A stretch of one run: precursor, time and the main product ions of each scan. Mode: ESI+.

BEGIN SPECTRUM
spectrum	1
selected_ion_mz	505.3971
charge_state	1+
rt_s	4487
| Ion m/z | Int. |
| --- | --- |
| 151.1225 | 114 |
| 193.2155 | 203 |
| 209.2366 | 136 |
| 211.2428 | 107 |
| 281.1614 | 114 |
| 392.4651 | 122 |
| 469.6790 | 146 |
| 487.5774 | 1000 |
| 488.5052 | 202 |
| 497.5809 | 194 |
END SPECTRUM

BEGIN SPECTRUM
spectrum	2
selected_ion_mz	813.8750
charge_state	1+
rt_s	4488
| Ion m/z | Int. |
| --- | --- |
| 184.0761 | 94 |
| 505.5579 | 89 |
| 531.6023 | 113 |
| 561.6210 | 93 |
| 603.7418 | 95 |
| 729.8430 | 96 |
| 743.7778 | 90 |
| 757.9193 | 91 |
| 786.9382 | 271 |
| 795.9153 | 1000 |
END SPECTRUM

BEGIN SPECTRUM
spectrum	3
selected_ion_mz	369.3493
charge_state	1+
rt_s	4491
| Ion m/z | Int. |
| --- | --- |
| 109.1008 | 62 |
| 135.1165 | 98 |
| 147.1165 | 130 |
| 149.1320 | 59 |
| 161.1320 | 133 |
| 175.1476 | 60 |
| 189.1634 | 49 |
| 243.2101 | 64 |
| 259.2414 | 55 |
| 369.3507 | 1000 |
END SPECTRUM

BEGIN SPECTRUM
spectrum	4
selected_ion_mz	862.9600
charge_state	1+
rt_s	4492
| Ion m/z | Int. |
| --- | --- |
| 124.1117 | 562 |
| 171.1127 | 953 |
| 172.1156 | 317 |
| 184.0729 | 730 |
| 203.1384 | 972 |
| 356.3876 | 256 |
| 549.6154 | 360 |
| 736.0517 | 249 |
| 843.9417 | 1000 |
| 844.9555 | 499 |
END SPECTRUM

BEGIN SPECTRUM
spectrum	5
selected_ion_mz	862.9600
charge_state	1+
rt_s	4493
| Ion m/z | Int. |
| --- | --- |
| 356.3978 | 73 |
| 371.3727 | 29 |
| 372.4399 | 30 |
| 563.6120 | 28 |
| 844.3411 | 141 |
| 845.2002 | 302 |
| 845.9603 | 1000 |
END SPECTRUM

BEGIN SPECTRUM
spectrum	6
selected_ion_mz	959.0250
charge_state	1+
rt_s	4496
| Ion m/z | Int. |
| --- | --- |
| 866.1635 | 20 |
| 885.2034 | 27 |
| 906.1608 | 132 |
| 924.0679 | 1000 |
| 941.1580 | 111 |
| 942.0972 | 280 |
END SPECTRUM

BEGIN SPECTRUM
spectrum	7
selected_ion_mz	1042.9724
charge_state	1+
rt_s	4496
| Ion m/z | Int. |
| --- | --- |
| 95.0850 | 112 |
| 97.1006 | 82 |
| 109.1008 | 99 |
| 121.1006 | 70 |
| 123.1165 | 68 |
| 135.1166 | 64 |
| 293.2834 | 75 |
| 321.3140 | 169 |
| 687.6259 | 1000 |
| 715.6576 | 590 |
END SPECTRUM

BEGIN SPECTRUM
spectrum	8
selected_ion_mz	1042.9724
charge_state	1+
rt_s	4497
| Ion m/z | Int. |
| --- | --- |
| 631.6574 | 21 |
| 659.7968 | 40 |
| 687.7355 | 1000 |
| 715.7712 | 681 |
| 743.8130 | 56 |
| 1025.4822 | 53 |
| 1026.1434 | 205 |
END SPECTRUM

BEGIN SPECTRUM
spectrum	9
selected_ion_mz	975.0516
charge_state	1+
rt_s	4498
| Ion m/z | Int. |
| --- | --- |
| 170.8578 | 225 |
| 217.1215 | 1000 |
| 218.1299 | 273 |
| 266.2986 | 235 |
| 316.9014 | 213 |
| 634.1096 | 232 |
| 691.9247 | 242 |
| 749.4821 | 241 |
| 956.4091 | 235 |
| 957.0395 | 554 |
END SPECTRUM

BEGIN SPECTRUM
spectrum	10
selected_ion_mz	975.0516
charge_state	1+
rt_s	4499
| Ion m/z | Int. |
| --- | --- |
| 217.1463 | 68 |
| 554.6282 | 66 |
| 808.9488 | 80 |
| 899.1628 | 99 |
| 919.1432 | 206 |
| 922.2247 | 227 |
| 939.1774 | 208 |
| 940.1365 | 400 |
| 957.0471 | 1000 |
| 958.0621 | 952 |
END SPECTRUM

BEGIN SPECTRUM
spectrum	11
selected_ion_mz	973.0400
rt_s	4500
| Ion m/z | Int. |
| --- | --- |
| 648.6721 | 138 |
| 650.7308 | 100 |
| 664.9367 | 255 |
| 913.0427 | 108 |
| 917.1296 | 84 |
| 936.7424 | 98 |
| 938.1879 | 686 |
| 939.1436 | 108 |
| 955.0882 | 1000 |
| 956.1122 | 555 |
END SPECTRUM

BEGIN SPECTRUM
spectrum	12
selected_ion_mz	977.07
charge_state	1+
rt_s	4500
| Ion m/z | Int. |
| --- | --- |
| 119.8550 | 355 |
| 201.8380 | 346 |
| 246.1821 | 485 |
| 354.8340 | 339 |
| 386.0669 | 328 |
| 409.8610 | 366 |
| 708.8954 | 324 |
| 749.8639 | 400 |
| 921.8180 | 1000 |
| 958.9857 | 577 |
END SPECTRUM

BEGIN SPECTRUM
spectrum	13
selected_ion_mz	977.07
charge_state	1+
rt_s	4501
| Ion m/z | Int. |
| --- | --- |
| 880.0809 | 21 |
| 921.0617 | 21 |
| 921.9163 | 187 |
| 924.1970 | 30 |
| 928.1230 | 24 |
| 941.0447 | 69 |
| 942.0200 | 81 |
| 959.1130 | 1000 |
| 960.1138 | 78 |
| 977.0845 | 923 |
END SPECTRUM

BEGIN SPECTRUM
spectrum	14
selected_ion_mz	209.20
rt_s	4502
| Ion m/z | Int. |
| --- | --- |
| 139.1684 | 125 |
| 149.0590 | 1000 |
| 167.1001 | 467 |
| 181.1692 | 23 |
| 191.0665 | 842 |
END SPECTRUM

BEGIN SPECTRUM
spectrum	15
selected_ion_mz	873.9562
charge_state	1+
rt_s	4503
| Ion m/z | Int. |
| --- | --- |
| 575.6673 | 69 |
| 577.6834 | 35 |
| 578.8179 | 35 |
| 579.8119 | 37 |
| 601.5685 | 38 |
| 603.6894 | 36 |
| 839.4104 | 41 |
| 840.1965 | 49 |
| 856.9518 | 383 |
| 858.0089 | 1000 |
END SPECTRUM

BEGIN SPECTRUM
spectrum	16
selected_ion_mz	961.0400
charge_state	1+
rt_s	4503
| Ion m/z | Int. |
| --- | --- |
| 95.0851 | 817 |
| 97.1003 | 988 |
| 109.1009 | 1000 |
| 123.1168 | 644 |
| 300.3279 | 660 |
| 605.5479 | 548 |
| 667.5496 | 468 |
| 673.5287 | 542 |
| 899.9713 | 934 |
| 943.0133 | 657 |
END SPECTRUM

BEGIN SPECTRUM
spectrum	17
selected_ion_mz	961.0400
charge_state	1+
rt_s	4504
| Ion m/z | Int. |
| --- | --- |
| 908.0739 | 138 |
| 925.9935 | 1000 |
| 943.1495 | 122 |
| 944.0201 | 605 |
| 961.0453 | 262 |
END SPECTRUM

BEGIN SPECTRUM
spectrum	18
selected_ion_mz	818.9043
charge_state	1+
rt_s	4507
| Ion m/z | Int. |
| --- | --- |
| 300.3218 | 40 |
| 356.4029 | 91 |
| 562.7396 | 24 |
| 633.6177 | 29 |
| 772.9085 | 28 |
| 801.0381 | 230 |
| 801.8983 | 1000 |
END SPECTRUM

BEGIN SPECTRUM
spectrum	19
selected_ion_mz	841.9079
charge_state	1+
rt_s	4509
| Ion m/z | Int. |
| --- | --- |
| 519.5854 | 109 |
| 575.6195 | 103 |
| 603.6699 | 127 |
| 631.7610 | 113 |
| 645.7739 | 111 |
| 673.7623 | 130 |
| 687.8316 | 125 |
| 715.7523 | 100 |
| 757.9172 | 107 |
| 823.9318 | 1000 |
END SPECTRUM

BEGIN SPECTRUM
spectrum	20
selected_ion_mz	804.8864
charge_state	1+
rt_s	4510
| Ion m/z | Int. |
| --- | --- |
| 272.2944 | 42 |
| 282.3149 | 55 |
| 296.3306 | 132 |
| 300.3253 | 530 |
| 301.3286 | 63 |
| 328.3566 | 29 |
| 356.3880 | 20 |
| 786.8768 | 49 |
| 787.8806 | 23 |
| 804.8878 | 1000 |
END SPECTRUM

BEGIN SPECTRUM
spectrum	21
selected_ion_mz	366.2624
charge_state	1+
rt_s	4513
| Ion m/z | Int. |
| --- | --- |
| 127.8493 | 275 |
| 173.9352 | 350 |
| 179.9950 | 339 |
| 197.0594 | 671 |
| 215.7847 | 268 |
| 361.8379 | 340 |
| 366.2657 | 1000 |
END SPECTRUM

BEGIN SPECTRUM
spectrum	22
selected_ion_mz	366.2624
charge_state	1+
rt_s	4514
| Ion m/z | Int. |
| --- | --- |
| 97.1087 | 111 |
| 292.0882 | 140 |
| 307.1331 | 82 |
| 309.0746 | 1000 |
| 311.2510 | 233 |
| 331.3618 | 126 |
| 339.3127 | 99 |
| 340.1512 | 385 |
| 348.3231 | 533 |
| 349.3489 | 431 |
END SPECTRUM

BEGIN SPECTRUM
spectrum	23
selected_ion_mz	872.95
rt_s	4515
| Ion m/z | Int. |
| --- | --- |
| 599.5693 | 38 |
| 604.7682 | 56 |
| 687.8044 | 47 |
| 774.9512 | 85 |
| 836.9281 | 40 |
| 838.0414 | 175 |
| 839.1324 | 37 |
| 843.0557 | 33 |
| 855.0742 | 617 |
| 856.0370 | 1000 |
END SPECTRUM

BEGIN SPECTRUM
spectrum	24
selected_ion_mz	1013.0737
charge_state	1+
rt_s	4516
| Ion m/z | Int. |
| --- | --- |
| 95.0851 | 841 |
| 111.1164 | 702 |
| 324.3669 | 762 |
| 340.3580 | 703 |
| 509.1492 | 702 |
| 618.6208 | 648 |
| 654.5427 | 746 |
| 957.9346 | 994 |
| 996.0699 | 1000 |
| 997.5973 | 661 |
END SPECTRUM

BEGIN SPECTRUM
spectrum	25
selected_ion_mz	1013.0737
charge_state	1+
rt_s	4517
| Ion m/z | Int. |
| --- | --- |
| 689.8320 | 53 |
| 954.1707 | 85 |
| 956.0161 | 112 |
| 958.1000 | 104 |
| 968.2769 | 63 |
| 978.0625 | 202 |
| 979.2094 | 188 |
| 982.1376 | 57 |
| 996.1467 | 1000 |
| 997.0535 | 351 |
END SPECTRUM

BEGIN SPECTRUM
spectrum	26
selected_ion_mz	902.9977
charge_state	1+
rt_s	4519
| Ion m/z | Int. |
| --- | --- |
| 183.2273 | 23 |
| 370.4033 | 25 |
| 603.5804 | 91 |
| 868.1058 | 21 |
| 884.3237 | 76 |
| 885.8063 | 1000 |
| 902.9873 | 486 |
END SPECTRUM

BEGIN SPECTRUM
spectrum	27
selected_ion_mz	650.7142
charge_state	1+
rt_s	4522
| Ion m/z | Int. |
| --- | --- |
| 300.3411 | 67 |
| 328.3751 | 1000 |
| 338.3957 | 43 |
| 356.3883 | 32 |
| 370.4249 | 143 |
| 408.4941 | 31 |
| 412.4602 | 204 |
| 454.5159 | 158 |
| 496.5607 | 149 |
| 594.7074 | 48 |
END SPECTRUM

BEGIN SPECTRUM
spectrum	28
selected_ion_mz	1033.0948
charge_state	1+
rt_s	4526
| Ion m/z | Int. |
| --- | --- |
| 950.1440 | 201 |
| 968.1599 | 335 |
| 977.0706 | 215 |
| 980.1588 | 304 |
| 984.1848 | 134 |
| 997.0504 | 151 |
| 998.0705 | 143 |
| 999.8461 | 278 |
| 1015.1727 | 1000 |
| 1016.1670 | 255 |
END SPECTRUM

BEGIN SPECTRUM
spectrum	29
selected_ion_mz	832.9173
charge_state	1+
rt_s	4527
| Ion m/z | Int. |
| --- | --- |
| 184.0729 | 1000 |
| 322.9832 | 25 |
| 356.3896 | 44 |
| 566.3730 | 23 |
| 665.3166 | 22 |
| 668.2372 | 25 |
| 747.2692 | 22 |
| 792.3527 | 22 |
| 814.9242 | 37 |
END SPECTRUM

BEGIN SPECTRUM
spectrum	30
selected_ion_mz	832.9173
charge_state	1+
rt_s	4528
| Ion m/z | Int. |
| --- | --- |
| 184.0226 | 143 |
| 355.2310 | 65 |
| 356.4060 | 105 |
| 549.6825 | 25 |
| 566.8168 | 24 |
| 678.8242 | 26 |
| 787.0283 | 65 |
| 800.9577 | 40 |
| 815.0310 | 311 |
| 816.0115 | 1000 |
END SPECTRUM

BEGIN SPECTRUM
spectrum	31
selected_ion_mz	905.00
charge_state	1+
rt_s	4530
| Ion m/z | Int. |
| --- | --- |
| 356.3918 | 55 |
| 577.6226 | 23 |
| 603.5883 | 36 |
| 605.6744 | 87 |
| 886.3977 | 72 |
| 887.8289 | 1000 |
END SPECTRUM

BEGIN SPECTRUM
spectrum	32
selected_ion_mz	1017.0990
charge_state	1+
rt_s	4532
| Ion m/z | Int. |
| --- | --- |
| 189.0926 | 198 |
| 217.1218 | 1000 |
| 445.8414 | 206 |
| 502.5704 | 207 |
| 581.3851 | 199 |
| 588.0341 | 203 |
| 589.9938 | 196 |
| 611.6694 | 209 |
| 626.6067 | 264 |
| 999.1008 | 570 |
END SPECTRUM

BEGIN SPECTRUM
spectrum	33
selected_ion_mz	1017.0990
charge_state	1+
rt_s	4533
| Ion m/z | Int. |
| --- | --- |
| 918.5945 | 55 |
| 941.0320 | 124 |
| 961.2280 | 62 |
| 964.2523 | 236 |
| 981.1373 | 154 |
| 982.2863 | 558 |
| 985.1796 | 69 |
| 987.2195 | 83 |
| 999.2023 | 868 |
| 1000.2307 | 1000 |
END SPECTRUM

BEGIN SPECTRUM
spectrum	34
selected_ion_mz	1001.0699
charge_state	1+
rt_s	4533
| Ion m/z | Int. |
| --- | --- |
| 161.0668 | 511 |
| 241.1146 | 545 |
| 243.1747 | 892 |
| 267.8468 | 499 |
| 400.4881 | 670 |
| 485.5476 | 582 |
| 538.5948 | 639 |
| 574.5225 | 542 |
| 927.0384 | 742 |
| 983.0673 | 1000 |
END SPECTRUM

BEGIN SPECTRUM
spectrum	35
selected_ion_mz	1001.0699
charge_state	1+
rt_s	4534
| Ion m/z | Int. |
| --- | --- |
| 927.3303 | 139 |
| 948.2890 | 130 |
| 965.4438 | 96 |
| 966.2191 | 1000 |
| 971.3265 | 22 |
| 982.4783 | 22 |
| 983.2623 | 289 |
| 984.1953 | 261 |
END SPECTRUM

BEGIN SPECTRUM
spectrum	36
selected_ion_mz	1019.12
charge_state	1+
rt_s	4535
| Ion m/z | Int. |
| --- | --- |
| 280.2632 | 397 |
| 424.2606 | 413 |
| 466.7224 | 415 |
| 657.7831 | 396 |
| 705.0781 | 443 |
| 806.5280 | 417 |
| 814.0839 | 403 |
| 963.8547 | 1000 |
| 989.7000 | 569 |
| 1001.0684 | 627 |
END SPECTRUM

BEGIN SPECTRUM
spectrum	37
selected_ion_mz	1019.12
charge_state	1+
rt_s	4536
| Ion m/z | Int. |
| --- | --- |
| 605.7546 | 31 |
| 717.8224 | 31 |
| 719.8795 | 85 |
| 745.8563 | 44 |
| 747.8286 | 41 |
| 964.1422 | 113 |
| 983.2991 | 90 |
| 984.2139 | 77 |
| 1001.2310 | 1000 |
| 1002.1548 | 139 |
END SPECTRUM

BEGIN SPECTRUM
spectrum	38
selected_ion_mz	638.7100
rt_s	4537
| Ion m/z | Int. |
| --- | --- |
| 356.4215 | 460 |
| 357.3979 | 1000 |
| 358.3901 | 552 |
| 582.3840 | 25 |
| 619.7020 | 35 |
| 620.7285 | 167 |
| 621.7759 | 43 |
END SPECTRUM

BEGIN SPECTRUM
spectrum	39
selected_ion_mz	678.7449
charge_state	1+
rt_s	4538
| Ion m/z | Int. |
| --- | --- |
| 272.3175 | 1000 |
| 300.3374 | 751 |
| 310.3787 | 83 |
| 338.3951 | 88 |
| 340.4067 | 53 |
| 356.4163 | 140 |
| 548.7101 | 45 |
| 590.7433 | 49 |
| 660.9171 | 75 |
| 661.7308 | 68 |
END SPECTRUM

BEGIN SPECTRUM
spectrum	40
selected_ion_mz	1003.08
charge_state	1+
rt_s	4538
| Ion m/z | Int. |
| --- | --- |
| 109.1000 | 833 |
| 130.8599 | 895 |
| 318.2035 | 973 |
| 593.2676 | 905 |
| 624.2839 | 893 |
| 652.1558 | 936 |
| 670.2945 | 985 |
| 727.9439 | 920 |
| 864.3049 | 1000 |
| 867.3397 | 817 |
END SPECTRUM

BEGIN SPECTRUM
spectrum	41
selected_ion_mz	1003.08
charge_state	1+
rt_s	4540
| Ion m/z | Int. |
| --- | --- |
| 539.8238 | 36 |
| 891.1010 | 39 |
| 929.2241 | 50 |
| 947.1542 | 59 |
| 950.1711 | 179 |
| 967.4691 | 71 |
| 968.1505 | 1000 |
| 985.4842 | 402 |
| 986.1633 | 599 |
| 994.6429 | 35 |
END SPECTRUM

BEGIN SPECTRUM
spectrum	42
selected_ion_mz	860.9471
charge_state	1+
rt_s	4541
| Ion m/z | Int. |
| --- | --- |
| 111.1164 | 51 |
| 184.0730 | 1000 |
| 185.0764 | 63 |
| 300.3249 | 147 |
| 338.3810 | 57 |
| 354.3732 | 42 |
| 356.3880 | 200 |
| 814.9069 | 45 |
| 842.9437 | 72 |
| 860.9583 | 457 |
END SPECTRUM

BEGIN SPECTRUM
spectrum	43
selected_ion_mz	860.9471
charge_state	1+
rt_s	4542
| Ion m/z | Int. |
| --- | --- |
| 356.4283 | 58 |
| 814.9324 | 24 |
| 842.3129 | 38 |
| 843.2192 | 178 |
| 843.9628 | 1000 |
END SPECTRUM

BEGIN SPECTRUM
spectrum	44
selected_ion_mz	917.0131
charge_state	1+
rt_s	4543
| Ion m/z | Int. |
| --- | --- |
| 225.2446 | 22 |
| 342.3966 | 21 |
| 632.7207 | 28 |
| 819.0590 | 25 |
| 881.1642 | 26 |
| 882.0186 | 78 |
| 898.2242 | 66 |
| 899.1619 | 294 |
| 900.0161 | 1000 |
| 917.0257 | 629 |
END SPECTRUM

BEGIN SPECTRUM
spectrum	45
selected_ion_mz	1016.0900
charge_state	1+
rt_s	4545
| Ion m/z | Int. |
| --- | --- |
| 648.9057 | 62 |
| 688.8604 | 65 |
| 960.1249 | 151 |
| 963.1178 | 77 |
| 980.2351 | 78 |
| 981.2064 | 424 |
| 982.1929 | 67 |
| 984.2476 | 64 |
| 998.2003 | 256 |
| 999.1754 | 1000 |
END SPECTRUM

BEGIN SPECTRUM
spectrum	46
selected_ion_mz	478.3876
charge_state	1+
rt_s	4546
| Ion m/z | Int. |
| --- | --- |
| 336.3460 | 88 |
| 394.1734 | 91 |
| 421.3411 | 108 |
| 422.0054 | 85 |
| 433.3643 | 110 |
| 437.5004 | 84 |
| 446.1952 | 97 |
| 456.3817 | 90 |
| 460.3956 | 1000 |
| 461.3887 | 773 |
END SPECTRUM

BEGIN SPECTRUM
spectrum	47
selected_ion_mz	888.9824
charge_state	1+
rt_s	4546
| Ion m/z | Int. |
| --- | --- |
| 184.0727 | 57 |
| 185.0761 | 12 |
| 300.3251 | 42 |
| 338.3788 | 22 |
| 356.3891 | 27 |
| 576.6411 | 33 |
| 590.6557 | 14 |
| 632.7008 | 18 |
| 870.9669 | 33 |
| 888.9891 | 1000 |
END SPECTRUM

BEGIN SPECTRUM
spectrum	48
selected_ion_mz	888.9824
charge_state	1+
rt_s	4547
| Ion m/z | Int. |
| --- | --- |
| 548.6636 | 29 |
| 589.5347 | 28 |
| 633.6518 | 28 |
| 829.1284 | 32 |
| 842.9460 | 27 |
| 853.5370 | 46 |
| 854.1406 | 57 |
| 855.1324 | 29 |
| 871.1370 | 442 |
| 872.1498 | 1000 |
END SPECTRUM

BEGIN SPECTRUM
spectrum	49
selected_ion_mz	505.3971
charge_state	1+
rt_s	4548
| Ion m/z | Int. |
| --- | --- |
| 96.0910 | 797 |
| 121.8733 | 765 |
| 127.1619 | 1000 |
| 197.2130 | 752 |
| 398.9677 | 843 |
| 421.1359 | 886 |
| 438.4844 | 874 |
| 474.9001 | 886 |
| 475.2438 | 893 |
END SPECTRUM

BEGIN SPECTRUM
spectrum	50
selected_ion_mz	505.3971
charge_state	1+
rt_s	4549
| Ion m/z | Int. |
| --- | --- |
| 267.2502 | 150 |
| 281.3347 | 119 |
| 375.4443 | 133 |
| 420.2204 | 142 |
| 446.9137 | 124 |
| 449.6750 | 152 |
| 486.4922 | 196 |
| 487.4575 | 1000 |
| 488.4067 | 369 |
| 496.9528 | 411 |
END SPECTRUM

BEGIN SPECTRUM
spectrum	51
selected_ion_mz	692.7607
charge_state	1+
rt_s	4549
| Ion m/z | Int. |
| --- | --- |
| 282.3149 | 129 |
| 286.3097 | 12 |
| 300.3252 | 10 |
| 338.3770 | 9 |
| 352.3931 | 39 |
| 380.4240 | 36 |
| 604.6741 | 11 |
| 674.7516 | 44 |
| 675.7564 | 16 |
| 692.7626 | 1000 |
END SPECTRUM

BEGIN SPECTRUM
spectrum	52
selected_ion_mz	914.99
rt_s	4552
| Ion m/z | Int. |
| --- | --- |
| 578.6769 | 45 |
| 630.7219 | 49 |
| 816.9955 | 162 |
| 879.1325 | 58 |
| 880.1096 | 182 |
| 884.8845 | 93 |
| 886.1866 | 60 |
| 896.3415 | 37 |
| 897.0516 | 582 |
| 898.0400 | 1000 |
END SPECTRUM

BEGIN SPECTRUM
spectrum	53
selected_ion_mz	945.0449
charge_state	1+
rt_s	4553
| Ion m/z | Int. |
| --- | --- |
| 225.1807 | 23 |
| 885.1288 | 23 |
| 909.1352 | 34 |
| 910.1034 | 32 |
| 926.1080 | 64 |
| 927.2890 | 396 |
| 928.1492 | 1000 |
END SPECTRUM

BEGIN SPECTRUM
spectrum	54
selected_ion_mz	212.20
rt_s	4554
| Ion m/z | Int. |
| --- | --- |
| 57.9420 | 305 |
| 72.0617 | 1000 |
| 124.1058 | 163 |
| 138.1568 | 53 |
| 140.1448 | 84 |
| 141.1178 | 529 |
| 155.1376 | 169 |
| 166.0865 | 253 |
| 179.1375 | 93 |
| 195.2019 | 220 |
END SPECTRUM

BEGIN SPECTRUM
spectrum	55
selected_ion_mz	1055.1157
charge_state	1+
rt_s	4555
| Ion m/z | Int. |
| --- | --- |
| 99.9666 | 345 |
| 261.8118 | 323 |
| 270.0885 | 423 |
| 474.4422 | 367 |
| 519.8896 | 329 |
| 546.2398 | 354 |
| 674.3749 | 324 |
| 882.5598 | 333 |
| 896.2201 | 323 |
| 1038.1045 | 1000 |
END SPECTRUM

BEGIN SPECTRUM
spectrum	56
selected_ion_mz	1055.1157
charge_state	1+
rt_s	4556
| Ion m/z | Int. |
| --- | --- |
| 704.4904 | 63 |
| 787.9962 | 63 |
| 1000.1229 | 72 |
| 1020.1129 | 128 |
| 1021.1891 | 162 |
| 1022.2921 | 64 |
| 1024.2131 | 84 |
| 1037.2246 | 73 |
| 1038.2006 | 1000 |
| 1039.1943 | 416 |
END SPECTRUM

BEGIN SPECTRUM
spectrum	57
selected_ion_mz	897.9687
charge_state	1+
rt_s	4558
| Ion m/z | Int. |
| --- | --- |
| 687.8749 | 99 |
| 715.8784 | 95 |
| 757.8956 | 110 |
| 800.0958 | 102 |
| 814.0823 | 99 |
| 827.9417 | 120 |
| 842.0596 | 174 |
| 871.1376 | 152 |
| 880.0730 | 1000 |
| 881.1671 | 134 |
END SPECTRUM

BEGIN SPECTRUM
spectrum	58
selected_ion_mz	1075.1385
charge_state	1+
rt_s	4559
| Ion m/z | Int. |
| --- | --- |
| 984.2432 | 135 |
| 987.1688 | 116 |
| 992.2473 | 150 |
| 997.9878 | 125 |
| 1010.1509 | 305 |
| 1022.2646 | 197 |
| 1027.8998 | 237 |
| 1040.2795 | 309 |
| 1057.2347 | 1000 |
| 1058.0626 | 170 |
END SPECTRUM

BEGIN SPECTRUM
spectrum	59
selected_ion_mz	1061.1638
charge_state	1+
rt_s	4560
| Ion m/z | Int. |
| --- | --- |
| 92.9203 | 818 |
| 123.1165 | 757 |
| 182.0540 | 738 |
| 308.7379 | 740 |
| 312.0546 | 805 |
| 352.3767 | 732 |
| 713.0317 | 753 |
| 855.2485 | 755 |
| 1005.9058 | 1000 |
| 1029.0048 | 750 |
END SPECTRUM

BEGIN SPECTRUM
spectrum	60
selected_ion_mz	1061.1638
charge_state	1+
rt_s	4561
| Ion m/z | Int. |
| --- | --- |
| 1006.0703 | 51 |
| 1012.2062 | 20 |
| 1025.2032 | 118 |
| 1026.2622 | 72 |
| 1042.0061 | 31 |
| 1043.2583 | 1000 |
| 1044.2480 | 56 |
END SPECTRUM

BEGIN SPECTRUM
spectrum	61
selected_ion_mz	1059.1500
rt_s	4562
| Ion m/z | Int. |
| --- | --- |
| 703.9252 | 62 |
| 983.3122 | 129 |
| 996.1792 | 90 |
| 1003.6108 | 154 |
| 1006.1952 | 341 |
| 1023.0102 | 90 |
| 1024.2347 | 840 |
| 1041.2246 | 615 |
| 1042.1722 | 1000 |
| 1057.3610 | 62 |
END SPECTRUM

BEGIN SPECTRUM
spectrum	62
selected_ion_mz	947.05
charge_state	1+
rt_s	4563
| Ion m/z | Int. |
| --- | --- |
| 370.4533 | 24 |
| 915.1034 | 34 |
| 927.8413 | 52 |
| 929.1339 | 354 |
| 930.0680 | 921 |
| 947.0438 | 1000 |
END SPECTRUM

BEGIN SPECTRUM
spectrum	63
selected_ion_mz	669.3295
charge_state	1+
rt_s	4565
| Ion m/z | Int. |
| --- | --- |
| 340.0003 | 187 |
| 552.7222 | 171 |
| 606.8218 | 22 |
| 611.6803 | 31 |
| 650.6590 | 114 |
| 652.2623 | 1000 |
END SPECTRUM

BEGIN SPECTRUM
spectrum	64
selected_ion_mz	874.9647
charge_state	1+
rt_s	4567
| Ion m/z | Int. |
| --- | --- |
| 356.4010 | 53 |
| 575.6374 | 78 |
| 577.6168 | 45 |
| 590.8515 | 34 |
| 601.5796 | 77 |
| 603.7276 | 31 |
| 689.7850 | 28 |
| 840.0145 | 50 |
| 857.0679 | 323 |
| 858.0335 | 1000 |
END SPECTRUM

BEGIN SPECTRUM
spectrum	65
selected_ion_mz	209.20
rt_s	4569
| Ion m/z | Int. |
| --- | --- |
| 149.0480 | 1000 |
| 166.1351 | 35 |
| 167.0279 | 667 |
| 191.0391 | 854 |
| 209.1962 | 337 |
END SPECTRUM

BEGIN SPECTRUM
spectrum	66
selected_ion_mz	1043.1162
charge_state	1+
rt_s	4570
| Ion m/z | Int. |
| --- | --- |
| 289.2196 | 527 |
| 548.7473 | 573 |
| 618.0273 | 504 |
| 657.8055 | 557 |
| 685.4259 | 569 |
| 780.5397 | 507 |
| 915.9936 | 683 |
| 969.0962 | 916 |
| 999.5763 | 542 |
| 1025.1113 | 1000 |
END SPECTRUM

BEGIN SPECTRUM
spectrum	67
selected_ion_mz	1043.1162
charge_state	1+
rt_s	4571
| Ion m/z | Int. |
| --- | --- |
| 538.7424 | 21 |
| 969.2030 | 100 |
| 990.1455 | 122 |
| 1008.1505 | 1000 |
| 1025.1078 | 150 |
| 1026.2258 | 259 |
END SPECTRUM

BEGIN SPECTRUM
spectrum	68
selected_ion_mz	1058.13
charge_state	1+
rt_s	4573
| Ion m/z | Int. |
| --- | --- |
| 805.8846 | 102 |
| 998.1258 | 81 |
| 1002.1813 | 103 |
| 1005.3475 | 75 |
| 1022.2587 | 86 |
| 1023.2327 | 869 |
| 1039.7816 | 123 |
| 1040.4270 | 567 |
| 1041.2043 | 1000 |
| 1041.8099 | 80 |
END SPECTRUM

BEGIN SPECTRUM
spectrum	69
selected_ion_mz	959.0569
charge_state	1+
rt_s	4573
| Ion m/z | Int. |
| --- | --- |
| 95.0851 | 749 |
| 97.1007 | 985 |
| 109.1007 | 810 |
| 111.1166 | 1000 |
| 123.1166 | 733 |
| 125.1329 | 498 |
| 328.3548 | 390 |
| 344.1151 | 347 |
| 356.3864 | 338 |
| 596.1133 | 364 |
END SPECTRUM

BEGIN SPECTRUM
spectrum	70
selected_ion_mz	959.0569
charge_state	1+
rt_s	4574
| Ion m/z | Int. |
| --- | --- |
| 631.5304 | 48 |
| 860.8046 | 34 |
| 899.1072 | 35 |
| 923.1384 | 35 |
| 924.0240 | 104 |
| 927.0869 | 24 |
| 939.9119 | 36 |
| 941.2762 | 482 |
| 942.1135 | 1000 |
| 942.8351 | 23 |
END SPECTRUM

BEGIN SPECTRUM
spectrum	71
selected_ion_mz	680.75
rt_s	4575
| Ion m/z | Int. |
| --- | --- |
| 356.3879 | 504 |
| 357.3909 | 1000 |
| 358.3940 | 527 |
END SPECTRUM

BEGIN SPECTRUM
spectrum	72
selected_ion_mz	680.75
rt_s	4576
| Ion m/z | Int. |
| --- | --- |
| 358.4435 | 1000 |
END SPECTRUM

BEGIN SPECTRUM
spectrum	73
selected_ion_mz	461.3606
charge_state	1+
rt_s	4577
| Ion m/z | Int. |
| --- | --- |
| 85.0684 | 481 |
| 99.0877 | 496 |
| 113.0982 | 99 |
| 141.0839 | 914 |
| 155.1356 | 755 |
| 289.1278 | 1000 |
| 303.1725 | 759 |
| 307.2429 | 425 |
| 321.2513 | 324 |
| 443.4077 | 118 |
END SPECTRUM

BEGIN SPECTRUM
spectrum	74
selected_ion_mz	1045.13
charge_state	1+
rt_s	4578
| Ion m/z | Int. |
| --- | --- |
| 944.5106 | 21 |
| 971.2583 | 60 |
| 992.1907 | 165 |
| 1010.2028 | 1000 |
| 1026.4756 | 25 |
| 1027.3358 | 139 |
| 1028.2583 | 784 |
| 1038.0858 | 21 |
END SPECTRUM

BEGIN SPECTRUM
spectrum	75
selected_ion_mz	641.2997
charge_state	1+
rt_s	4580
| Ion m/z | Int. |
| --- | --- |
| 123.1479 | 22 |
| 249.1997 | 50 |
| 267.2258 | 473 |
| 340.0885 | 180 |
| 524.6757 | 103 |
| 578.7294 | 23 |
| 583.4379 | 47 |
| 622.9703 | 65 |
| 624.2521 | 1000 |
| 632.9016 | 37 |
END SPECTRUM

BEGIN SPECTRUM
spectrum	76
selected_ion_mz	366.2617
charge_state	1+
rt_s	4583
| Ion m/z | Int. |
| --- | --- |
| 144.1650 | 105 |
| 307.3452 | 79 |
| 309.0221 | 1000 |
| 311.2671 | 104 |
| 321.2077 | 125 |
| 324.0983 | 87 |
| 331.2828 | 103 |
| 340.0347 | 688 |
| 348.3666 | 501 |
| 349.3809 | 491 |
END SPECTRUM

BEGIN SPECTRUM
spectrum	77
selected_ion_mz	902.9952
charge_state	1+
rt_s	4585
| Ion m/z | Int. |
| --- | --- |
| 590.7205 | 58 |
| 591.7529 | 37 |
| 603.6832 | 129 |
| 646.9156 | 38 |
| 647.9353 | 31 |
| 884.0840 | 22 |
| 885.2363 | 396 |
| 886.1033 | 1000 |
END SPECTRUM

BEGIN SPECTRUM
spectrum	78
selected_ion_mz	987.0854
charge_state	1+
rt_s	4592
| Ion m/z | Int. |
| --- | --- |
| 206.2397 | 78 |
| 210.0433 | 58 |
| 246.0657 | 71 |
| 271.7668 | 58 |
| 276.7859 | 60 |
| 356.3817 | 70 |
| 379.1412 | 72 |
| 588.9212 | 79 |
| 757.9078 | 61 |
| 987.0762 | 1000 |
END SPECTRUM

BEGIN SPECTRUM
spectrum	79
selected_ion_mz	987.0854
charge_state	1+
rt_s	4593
| Ion m/z | Int. |
| --- | --- |
| 659.8710 | 43 |
| 662.8011 | 38 |
| 687.6326 | 57 |
| 832.9590 | 31 |
| 943.1130 | 37 |
| 950.9980 | 40 |
| 951.9941 | 36 |
| 955.2260 | 33 |
| 969.0328 | 446 |
| 970.0967 | 1000 |
END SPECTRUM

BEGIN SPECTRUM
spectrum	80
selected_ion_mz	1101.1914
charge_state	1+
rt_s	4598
| Ion m/z | Int. |
| --- | --- |
| 801.8431 | 87 |
| 1045.3684 | 73 |
| 1046.1180 | 88 |
| 1048.2216 | 325 |
| 1055.0548 | 59 |
| 1064.5310 | 60 |
| 1065.5853 | 125 |
| 1066.2660 | 747 |
| 1083.1621 | 428 |
| 1084.2001 | 1000 |
END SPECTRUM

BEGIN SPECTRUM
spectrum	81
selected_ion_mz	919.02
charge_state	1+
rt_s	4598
| Ion m/z | Int. |
| --- | --- |
| 97.0091 | 689 |
| 178.0365 | 776 |
| 356.3975 | 1000 |
| 486.2133 | 766 |
| 488.4834 | 713 |
| 562.6085 | 770 |
| 601.4810 | 746 |
| 699.8207 | 739 |
| 806.4354 | 758 |
| 900.0013 | 926 |
END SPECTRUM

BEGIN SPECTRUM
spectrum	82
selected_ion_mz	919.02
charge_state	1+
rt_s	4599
| Ion m/z | Int. |
| --- | --- |
| 661.7314 | 47 |
| 662.7964 | 44 |
| 680.8098 | 60 |
| 799.5202 | 48 |
| 873.1722 | 84 |
| 883.9117 | 48 |
| 886.9838 | 43 |
| 889.9797 | 46 |
| 901.0175 | 527 |
| 902.0227 | 1000 |
END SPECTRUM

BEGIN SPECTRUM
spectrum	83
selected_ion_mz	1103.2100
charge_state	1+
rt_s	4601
| Ion m/z | Int. |
| --- | --- |
| 1048.1768 | 34 |
| 1050.2452 | 21 |
| 1067.1779 | 92 |
| 1068.1965 | 82 |
| 1085.1805 | 1000 |
| 1086.2651 | 51 |
END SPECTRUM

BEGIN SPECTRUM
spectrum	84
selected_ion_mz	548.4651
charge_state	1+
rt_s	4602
| Ion m/z | Int. |
| --- | --- |
| 137.1679 | 134 |
| 282.3534 | 145 |
| 305.2856 | 201 |
| 488.5963 | 106 |
| 490.4182 | 1000 |
| 502.5032 | 151 |
| 521.4013 | 107 |
| 530.5468 | 653 |
| 531.4866 | 608 |
| 541.0825 | 193 |
END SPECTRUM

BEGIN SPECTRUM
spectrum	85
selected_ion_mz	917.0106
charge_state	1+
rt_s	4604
| Ion m/z | Int. |
| --- | --- |
| 591.8853 | 27 |
| 871.2321 | 28 |
| 882.0363 | 44 |
| 883.1381 | 21 |
| 898.4998 | 51 |
| 899.2039 | 311 |
| 900.0311 | 1000 |
END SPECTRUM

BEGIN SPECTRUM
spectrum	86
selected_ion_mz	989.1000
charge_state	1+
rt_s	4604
| Ion m/z | Int. |
| --- | --- |
| 102.9644 | 468 |
| 117.8533 | 530 |
| 142.0436 | 645 |
| 143.0665 | 429 |
| 171.1123 | 1000 |
| 298.0886 | 550 |
| 639.0379 | 529 |
| 657.7067 | 538 |
| 729.1027 | 593 |
| 827.3160 | 693 |
END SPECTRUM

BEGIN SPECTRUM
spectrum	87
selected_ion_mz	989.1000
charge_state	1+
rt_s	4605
| Ion m/z | Int. |
| --- | --- |
| 371.3930 | 36 |
| 574.7227 | 62 |
| 715.3475 | 39 |
| 771.1312 | 37 |
| 891.9791 | 53 |
| 901.1024 | 56 |
| 915.8204 | 36 |
| 970.4343 | 141 |
| 971.2521 | 542 |
| 972.1101 | 1000 |
END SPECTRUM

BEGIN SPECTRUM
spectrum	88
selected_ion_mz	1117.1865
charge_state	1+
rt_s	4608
| Ion m/z | Int. |
| --- | --- |
| 1032.3816 | 112 |
| 1052.4047 | 363 |
| 1064.3450 | 378 |
| 1066.4374 | 121 |
| 1068.4329 | 92 |
| 1081.6824 | 135 |
| 1082.4385 | 582 |
| 1098.7811 | 186 |
| 1099.4069 | 1000 |
| 1100.3387 | 271 |
END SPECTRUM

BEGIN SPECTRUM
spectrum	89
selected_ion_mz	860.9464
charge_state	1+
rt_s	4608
| Ion m/z | Int. |
| --- | --- |
| 184.0730 | 33 |
| 282.3147 | 22 |
| 296.3304 | 53 |
| 300.3253 | 232 |
| 328.3566 | 20 |
| 338.3777 | 13 |
| 352.3928 | 29 |
| 356.3878 | 133 |
| 842.9393 | 43 |
| 860.9488 | 1000 |
END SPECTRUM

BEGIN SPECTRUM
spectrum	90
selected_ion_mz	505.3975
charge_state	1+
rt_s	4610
| Ion m/z | Int. |
| --- | --- |
| 111.8696 | 857 |
| 121.8869 | 1000 |
| 332.6513 | 806 |
| 364.1761 | 723 |
| 410.9151 | 821 |
END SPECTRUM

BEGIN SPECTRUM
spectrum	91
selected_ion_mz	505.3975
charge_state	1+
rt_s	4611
| Ion m/z | Int. |
| --- | --- |
| 151.1838 | 570 |
| 191.2143 | 323 |
| 392.3591 | 472 |
| 393.4219 | 481 |
| 445.3262 | 309 |
| 447.3450 | 392 |
| 475.5208 | 606 |
| 487.5865 | 1000 |
| 488.3366 | 911 |
| 497.0707 | 850 |
END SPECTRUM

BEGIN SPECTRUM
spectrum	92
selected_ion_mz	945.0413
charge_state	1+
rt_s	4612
| Ion m/z | Int. |
| --- | --- |
| 97.1007 | 113 |
| 111.1164 | 73 |
| 300.3223 | 73 |
| 356.3880 | 65 |
| 434.9198 | 37 |
| 524.1921 | 37 |
| 555.1177 | 39 |
| 700.1993 | 40 |
| 917.4852 | 38 |
| 945.0480 | 1000 |
END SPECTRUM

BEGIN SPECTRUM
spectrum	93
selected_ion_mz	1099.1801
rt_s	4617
| Ion m/z | Int. |
| --- | --- |
| 353.3388 | 32 |
| 381.4160 | 39 |
| 465.4372 | 36 |
| 507.6200 | 48 |
| 956.2913 | 34 |
| 1046.2649 | 89 |
| 1063.2584 | 69 |
| 1064.1840 | 440 |
| 1081.1552 | 267 |
| 1082.1937 | 1000 |
END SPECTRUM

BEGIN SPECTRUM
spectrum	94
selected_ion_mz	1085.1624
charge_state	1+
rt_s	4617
| Ion m/z | Int. |
| --- | --- |
| 125.9348 | 628 |
| 304.0667 | 686 |
| 456.5566 | 617 |
| 485.3931 | 773 |
| 538.5920 | 1000 |
| 740.4312 | 654 |
| 793.8504 | 687 |
| 976.6747 | 913 |
| 1011.1467 | 857 |
| 1074.6825 | 758 |
END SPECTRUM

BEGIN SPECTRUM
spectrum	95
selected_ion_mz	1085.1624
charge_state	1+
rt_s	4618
| Ion m/z | Int. |
| --- | --- |
| 1011.2745 | 42 |
| 1032.2107 | 148 |
| 1049.2618 | 37 |
| 1050.2631 | 1000 |
| 1067.3958 | 164 |
| 1068.2828 | 325 |
END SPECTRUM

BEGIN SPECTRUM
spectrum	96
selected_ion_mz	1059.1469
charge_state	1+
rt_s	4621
| Ion m/z | Int. |
| --- | --- |
| 173.0955 | 116 |
| 201.1270 | 1000 |
| 219.1366 | 100 |
| 324.0923 | 35 |
| 417.4008 | 38 |
| 421.8122 | 38 |
| 447.3455 | 36 |
| 595.3892 | 36 |
| 693.8901 | 39 |
| 1059.1508 | 192 |
END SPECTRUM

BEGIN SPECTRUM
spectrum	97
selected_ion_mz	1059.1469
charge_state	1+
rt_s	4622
| Ion m/z | Int. |
| --- | --- |
| 1007.1653 | 25 |
| 1042.3109 | 82 |
| 1043.2523 | 1000 |
END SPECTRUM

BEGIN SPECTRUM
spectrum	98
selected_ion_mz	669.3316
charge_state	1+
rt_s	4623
| Ion m/z | Int. |
| --- | --- |
| 277.3255 | 51 |
| 295.2971 | 591 |
| 340.0439 | 211 |
| 525.6458 | 31 |
| 550.9109 | 29 |
| 552.6654 | 340 |
| 611.5148 | 24 |
| 649.4724 | 25 |
| 650.7109 | 94 |
| 652.2540 | 1000 |
END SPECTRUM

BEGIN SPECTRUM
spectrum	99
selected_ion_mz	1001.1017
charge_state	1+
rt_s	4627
| Ion m/z | Int. |
| --- | --- |
| 732.7246 | 51 |
| 762.8159 | 33 |
| 903.0650 | 65 |
| 941.5185 | 47 |
| 965.1743 | 42 |
| 966.0285 | 108 |
| 967.2072 | 46 |
| 983.0444 | 276 |
| 984.1406 | 764 |
| 1001.0936 | 1000 |
END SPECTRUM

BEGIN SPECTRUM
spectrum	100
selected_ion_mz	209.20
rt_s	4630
| Ion m/z | Int. |
| --- | --- |
| 139.1214 | 117 |
| 149.0421 | 1000 |
| 167.0645 | 555 |
| 167.8895 | 23 |
| 189.9645 | 22 |
| 190.9966 | 822 |
END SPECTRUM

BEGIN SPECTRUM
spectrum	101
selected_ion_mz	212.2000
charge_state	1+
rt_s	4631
| Ion m/z | Int. |
| --- | --- |
| 71.0562 | 71 |
| 123.1553 | 383 |
| 137.1157 | 34 |
| 138.0959 | 168 |
| 166.1677 | 558 |
| 176.0312 | 32 |
| 183.2379 | 173 |
| 184.1457 | 65 |
| 194.2322 | 1000 |
| 195.1166 | 409 |
END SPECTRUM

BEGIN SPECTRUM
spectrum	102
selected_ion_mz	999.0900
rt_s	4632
| Ion m/z | Int. |
| --- | --- |
| 688.9165 | 54 |
| 901.1848 | 154 |
| 925.1317 | 46 |
| 941.0696 | 60 |
| 942.1337 | 71 |
| 943.2333 | 60 |
| 963.3451 | 63 |
| 964.1018 | 175 |
| 981.0536 | 404 |
| 982.1971 | 1000 |
END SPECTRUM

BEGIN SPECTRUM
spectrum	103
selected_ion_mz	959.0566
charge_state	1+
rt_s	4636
| Ion m/z | Int. |
| --- | --- |
| 646.8547 | 186 |
| 647.7429 | 136 |
| 941.1777 | 545 |
| 942.2138 | 1000 |
END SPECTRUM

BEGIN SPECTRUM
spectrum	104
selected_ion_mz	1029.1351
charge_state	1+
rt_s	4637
| Ion m/z | Int. |
| --- | --- |
| 370.3823 | 34 |
| 546.7935 | 33 |
| 562.7607 | 28 |
| 993.5971 | 51 |
| 994.3132 | 88 |
| 997.3354 | 29 |
| 1009.9656 | 81 |
| 1011.1587 | 378 |
| 1012.1389 | 1000 |
| 1019.7585 | 27 |
END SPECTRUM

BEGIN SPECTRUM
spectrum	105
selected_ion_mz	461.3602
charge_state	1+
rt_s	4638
| Ion m/z | Int. |
| --- | --- |
| 83.1023 | 79 |
| 113.0696 | 65 |
| 141.0778 | 769 |
| 149.0493 | 88 |
| 289.0994 | 957 |
| 303.1017 | 1000 |
| 307.2368 | 349 |
| 321.2036 | 361 |
| 443.3412 | 77 |
| 444.2709 | 26 |
END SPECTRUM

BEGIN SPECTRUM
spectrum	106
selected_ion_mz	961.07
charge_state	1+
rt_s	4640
| Ion m/z | Int. |
| --- | --- |
| 647.9223 | 170 |
| 648.8536 | 126 |
| 926.0753 | 136 |
| 942.2924 | 490 |
| 943.2643 | 593 |
| 944.1090 | 1000 |
END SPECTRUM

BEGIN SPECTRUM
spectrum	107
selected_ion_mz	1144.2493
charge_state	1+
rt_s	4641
| Ion m/z | Int. |
| --- | --- |
| 870.1814 | 65 |
| 962.1641 | 84 |
| 1017.3625 | 62 |
| 1089.5138 | 99 |
| 1090.2762 | 326 |
| 1109.3760 | 166 |
| 1110.3092 | 73 |
| 1119.9647 | 100 |
| 1127.3080 | 1000 |
| 1128.2614 | 210 |
END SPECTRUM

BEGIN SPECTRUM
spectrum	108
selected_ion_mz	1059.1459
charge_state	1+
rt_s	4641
| Ion m/z | Int. |
| --- | --- |
| 201.1274 | 1000 |
| 290.9397 | 315 |
| 375.1777 | 302 |
| 424.2593 | 317 |
| 500.0624 | 339 |
| 514.3447 | 362 |
| 657.9059 | 437 |
| 674.6080 | 358 |
| 683.7859 | 361 |
| 799.7135 | 357 |
END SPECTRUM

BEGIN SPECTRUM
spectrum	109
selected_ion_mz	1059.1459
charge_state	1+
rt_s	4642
| Ion m/z | Int. |
| --- | --- |
| 1042.1287 | 1000 |
END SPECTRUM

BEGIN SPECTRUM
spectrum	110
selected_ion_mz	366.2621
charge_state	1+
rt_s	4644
| Ion m/z | Int. |
| --- | --- |
| 279.2057 | 127 |
| 282.3011 | 81 |
| 290.2705 | 64 |
| 292.3388 | 61 |
| 308.3379 | 224 |
| 309.0699 | 1000 |
| 331.3237 | 77 |
| 339.4041 | 83 |
| 340.2387 | 154 |
| 348.3516 | 368 |
END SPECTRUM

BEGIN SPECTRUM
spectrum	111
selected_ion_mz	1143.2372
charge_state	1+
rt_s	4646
| Ion m/z | Int. |
| --- | --- |
| 446.3617 | 32 |
| 891.5899 | 62 |
| 1086.3964 | 30 |
| 1090.1182 | 39 |
| 1096.9385 | 23 |
| 1108.4518 | 85 |
| 1125.3978 | 291 |
| 1126.3287 | 46 |
| 1141.0267 | 27 |
| 1143.2494 | 1000 |
END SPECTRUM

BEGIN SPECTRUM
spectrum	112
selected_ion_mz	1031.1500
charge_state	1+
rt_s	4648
| Ion m/z | Int. |
| --- | --- |
| 196.8483 | 40 |
| 272.3295 | 37 |
| 358.3620 | 49 |
| 372.3477 | 48 |
| 624.7331 | 39 |
| 813.0382 | 34 |
| 934.0471 | 39 |
| 1012.5590 | 83 |
| 1013.3823 | 218 |
| 1014.1209 | 1000 |
END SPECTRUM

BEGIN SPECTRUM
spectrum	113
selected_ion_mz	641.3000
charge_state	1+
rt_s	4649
| Ion m/z | Int. |
| --- | --- |
| 267.3294 | 553 |
| 340.0794 | 189 |
| 354.3691 | 22 |
| 467.4535 | 20 |
| 510.7634 | 23 |
| 524.7142 | 143 |
| 622.1295 | 63 |
| 623.6558 | 210 |
| 624.3499 | 1000 |
END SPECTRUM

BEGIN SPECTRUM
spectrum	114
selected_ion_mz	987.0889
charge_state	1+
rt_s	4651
| Ion m/z | Int. |
| --- | --- |
| 307.2800 | 31 |
| 356.3815 | 32 |
| 612.2629 | 24 |
| 660.9356 | 25 |
| 687.8788 | 63 |
| 701.8558 | 22 |
| 959.4401 | 38 |
| 968.9120 | 292 |
| 970.1022 | 1000 |
| 970.7868 | 45 |
END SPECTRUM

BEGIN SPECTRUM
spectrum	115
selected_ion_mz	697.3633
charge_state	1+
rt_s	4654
| Ion m/z | Int. |
| --- | --- |
| 305.3176 | 149 |
| 311.3855 | 45 |
| 340.1366 | 176 |
| 399.3317 | 43 |
| 475.5190 | 46 |
| 552.8378 | 89 |
| 580.7001 | 505 |
| 609.2461 | 41 |
| 679.2587 | 228 |
| 680.2907 | 1000 |
END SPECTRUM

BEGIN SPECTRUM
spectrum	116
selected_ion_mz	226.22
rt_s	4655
| Ion m/z | Int. |
| --- | --- |
| 58.0192 | 119 |
| 127.1295 | 40 |
| 140.1530 | 110 |
| 151.1104 | 43 |
| 166.1732 | 259 |
| 168.1613 | 88 |
| 186.0649 | 58 |
| 208.2289 | 634 |
| 209.1839 | 187 |
| 226.2191 | 1000 |
END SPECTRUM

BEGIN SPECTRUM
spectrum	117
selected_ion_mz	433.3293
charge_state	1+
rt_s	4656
| Ion m/z | Int. |
| --- | --- |
| 127.0889 | 615 |
| 141.1361 | 664 |
| 149.0921 | 231 |
| 275.1462 | 1000 |
| 289.0684 | 838 |
| 293.1942 | 357 |
| 307.2956 | 219 |
| 320.9255 | 61 |
| 322.9956 | 59 |
| 416.3363 | 114 |
END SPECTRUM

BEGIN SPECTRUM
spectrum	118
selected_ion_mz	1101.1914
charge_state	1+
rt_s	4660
| Ion m/z | Int. |
| --- | --- |
| 117.8423 | 171 |
| 180.8233 | 170 |
| 201.1263 | 514 |
| 339.3644 | 175 |
| 420.1581 | 168 |
| 421.1209 | 193 |
| 780.8077 | 187 |
| 807.4496 | 171 |
| 1081.0571 | 166 |
| 1101.2036 | 1000 |
END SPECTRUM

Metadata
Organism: Homo sapiens
Acquired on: LTQ Orbitrap Velos
Treatment: mock infection
Method: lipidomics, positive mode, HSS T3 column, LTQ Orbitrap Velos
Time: 48 h
Extract: MPLEx chloroform phase (lipids)
Material: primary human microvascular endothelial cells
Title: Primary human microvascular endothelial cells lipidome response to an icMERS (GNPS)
